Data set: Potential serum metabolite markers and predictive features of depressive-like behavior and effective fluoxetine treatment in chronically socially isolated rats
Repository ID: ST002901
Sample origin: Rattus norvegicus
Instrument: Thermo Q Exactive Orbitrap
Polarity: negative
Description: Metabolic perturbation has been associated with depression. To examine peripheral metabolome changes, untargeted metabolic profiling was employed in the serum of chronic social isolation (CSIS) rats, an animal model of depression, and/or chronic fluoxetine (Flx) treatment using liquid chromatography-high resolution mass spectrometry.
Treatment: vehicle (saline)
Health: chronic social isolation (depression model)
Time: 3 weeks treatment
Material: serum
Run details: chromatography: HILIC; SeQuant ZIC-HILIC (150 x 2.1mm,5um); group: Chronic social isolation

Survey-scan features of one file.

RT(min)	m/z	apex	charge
6.63	277.0540	1.9e4	-
6.63	310.0966	1.8e4	-
6.63	283.1034	1.7e4	-
6.63	94.9258	1.7e4	-
6.63	137.9877	1.6e4	-
6.63	177.0299	1.5e4	-
6.63	193.0361	1.4e4	-
6.63	138.9719	1.4e4	-
6.63	202.0729	1.3e4	-
6.63	140.0001	1.3e4	-
6.63	89.0409	1.2e4	-
6.63	116.0730	1.2e4	-
6.63	204.0882	1.1e4	-
6.63	297.1530	9.2e3	-
6.69	132.8691	2.5e5	-
6.69	222.0809	2.0e5	-
6.69	215.0334	1.9e5	1
6.69	75.0089	1.4e5	-
6.69	164.0397	1.1e5	-
6.69	259.0393	8.3e4	-
6.69	790.5394	5.7e4	1
6.69	157.0125	4.7e4	-
6.69	63.9925	4.5e4	-
6.69	218.0674	4.4e4	-
6.69	754.2956	3.5e4	-
6.69	197.0133	3.4e4	-
6.69	287.9261	3.2e4	-
6.69	205.0360	2.6e4	-
6.69	92.9286	2.6e4	-
6.69	144.9605	2.4e4	-
6.69	361.1503	1.8e4	-
6.69	121.9453	1.6e4	-
6.69	191.0570	1.6e4	-
6.69	256.0593	1.5e4	-
6.69	185.0130	9.1e3	-
6.69	239.0778	8.6e3	-
6.74	216.0993	4.2e5	-
6.74	86.0001	3.3e5	-
6.74	160.8430	2.2e5	-
6.74	162.8401	2.1e5	-
6.74	129.0570	2.0e5	-
6.74	187.8618	1.1e5	-
6.74	155.8753	9.1e4	-
6.74	808.5506	9.0e4	1
6.74	168.0344	7.9e4	-
6.74	173.0939	7.2e4	-
6.74	189.8588	7.0e4	-
6.74	164.8370	6.4e4	-
6.74	792.5549	4.9e4	1
6.74	270.0078	3.8e4	-
6.74	281.0848	3.1e4	-
6.74	163.9093	3.1e4	-
6.74	806.5341	3.0e4	-
6.74	280.0862	2.0e4	-
6.74	121.0056	1.5e4	-
6.74	192.0346	1.3e4	-
6.74	219.0515	1.2e4	-
6.74	231.0875	9.8e3	-
6.80	103.0411	3.1e5	-
6.80	197.8086	2.8e5	-
6.80	195.8115	2.3e5	-
6.80	199.8057	1.3e5	-
6.80	162.0418	1.2e5	-
6.80	203.0376	1.0e5	-
6.80	326.0880	7.4e4	-
6.80	322.0949	4.3e4	-
6.80	240.9791	1.4e4	-
6.80	164.0477	1.2e4	-
6.85	774.5455	2.6e5	-
6.85	778.5762	2.2e5	1
6.85	746.5134	2.0e5	1
6.85	776.5605	1.7e5	1
6.85	266.0702	1.3e5	-
6.85	187.0426	1.3e5	-
6.85	341.1201	1.0e5	1
6.85	238.0758	6.7e4	-
6.85	806.6067	5.8e4	1
6.85	186.0464	3.2e4	-
6.85	202.0413	2.8e4	-
6.85	314.1015	2.0e4	-
6.85	219.0322	1.3e4	-
6.91	278.1244	3.3e5	1
6.91	722.5137	3.0e5	1
6.91	445.0777	1.0e5	-
6.91	234.1350	1.9e4	-
6.91	369.0828	1.4e4	-
6.91	98.9078	1.1e4	-
6.97	883.5347	2.6e5	1
6.97	268.0376	1.7e5	-
6.97	657.2549	1.6e5	2
6.97	871.5347	1.3e5	1
6.97	98.3982	8.9e4	-
6.97	158.0832	8.0e4	-
6.97	349.0022	6.9e4	-
6.97	179.0027	4.6e4	-
6.97	881.5189	4.3e4	-
6.97	162.0569	3.6e4	-
6.97	98.5098	3.5e4	-
6.97	194.9975	2.9e4	-
6.97	394.1539	2.7e4	-
6.97	284.1383	2.2e4	-
6.97	206.9974	1.4e4	-
6.97	332.1739	1.2e4	-
6.97	233.1550	9.8e3	-
7.02	738.5086	3.3e5	1
7.02	214.9744	2.8e5	2
7.02	428.9590	2.0e5	-
7.02	265.0928	2.0e5	-
7.02	764.5241	1.1e5	1
7.02	780.5905	7.6e4	1
7.02	293.1757	7.0e4	1
7.02	794.5704	2.7e4	-
7.02	165.0203	2.0e4	-
7.02	752.5238	1.9e4	-
7.02	319.2278	1.8e4	-
7.02	303.2327	9.9e3	-
7.08	861.5506	4.4e5	1
7.08	740.5228	1.7e5	1
7.08	752.5581	1.4e5	1
7.08	509.2882	1.1e5	1
7.08	724.5273	1.1e5	1
7.08	268.9972	9.0e4	-
7.08	507.2726	5.7e4	-
7.08	549.1611	5.4e4	-
7.08	311.0771	4.3e4	-
7.08	726.5443	4.2e4	-
7.08	847.5349	4.2e4	-
7.08	299.0772	3.6e4	-
7.08	808.6220	2.6e4	1
7.08	124.0086	2.3e4	-
7.08	254.0726	1.3e4	-
7.08	221.1551	8.7e3	-
7.14	483.2727	3.0e5	1
7.14	92.0351	2.9e5	-
7.14	716.5238	1.9e5	1
7.14	246.1095	1.2e5	-
7.14	199.9973	1.0e5	-
7.14	873.5126	8.8e4	1
7.14	481.2572	8.6e4	-
7.14	807.5031	8.3e4	-
7.14	762.5089	6.7e4	-
7.14	89.0473	6.0e4	-
7.14	728.5602	5.3e4	1
7.14	700.5292	5.0e4	-
7.14	756.5912	3.9e4	-
7.14	318.0205	3.9e4	-
7.14	782.5339	3.2e4	1
7.14	276.0544	2.9e4	-
7.14	170.9438	1.1e4	-
7.14	161.0273	1.1e4	-
7.14	362.0884	1.1e4	-
7.14	127.0413	9.4e3	-
7.14	236.1057	9.2e3	-
7.14	118.0524	8.8e3	-
7.19	263.0229	1.9e5	-
7.19	203.0376	6.4e4	-
7.19	332.0444	3.2e4	-
7.19	809.5171	2.8e4	-
7.19	328.0883	2.7e4	-
7.19	730.5744	2.4e4	-
7.19	206.0675	2.2e4	-
7.19	171.9480	2.1e4	-
7.19	754.5039	2.0e4	-
7.19	780.5187	2.0e4	-
7.19	194.0828	1.5e4	-
7.19	209.0952	1.3e4	-
7.19	185.1191	1.2e4	-
7.25	207.0515	2.0e5	-
7.25	187.0427	1.0e5	1
7.25	242.0521	6.0e4	-
7.25	169.0185	5.6e4	-
7.25	195.0517	5.4e4	-
7.25	233.0127	4.6e4	-
7.25	138.0320	4.3e4	-
7.25	163.9093	3.4e4	-
7.25	255.0878	3.4e4	-
7.25	190.0553	3.3e4	-
7.25	180.8797	3.1e4	-
7.25	283.0782	3.0e4	-
7.25	185.0230	2.9e4	-
7.25	186.0463	2.8e4	-
7.25	248.9219	2.7e4	-
7.25	256.0595	2.3e4	-
7.25	143.0361	1.7e4	-
7.25	165.9069	1.6e4	-
7.25	247.0631	1.5e4	-
7.25	175.0731	1.4e4	-
7.25	137.9062	1.3e4	-
7.25	212.0418	1.3e4	-
7.25	356.1715	1.3e4	-
7.25	115.0162	1.2e4	-
7.25	134.0189	1.2e4	-
7.25	798.5295	1.2e4	-
7.25	191.0571	1.1e4	-
7.25	156.0678	1.1e4	-
7.25	183.8988	9.4e3	-
7.25	191.9945	8.2e3	-
7.30	248.0801	3.2e5	2
7.30	94.9816	3.1e5	-
7.30	132.8691	2.8e5	-
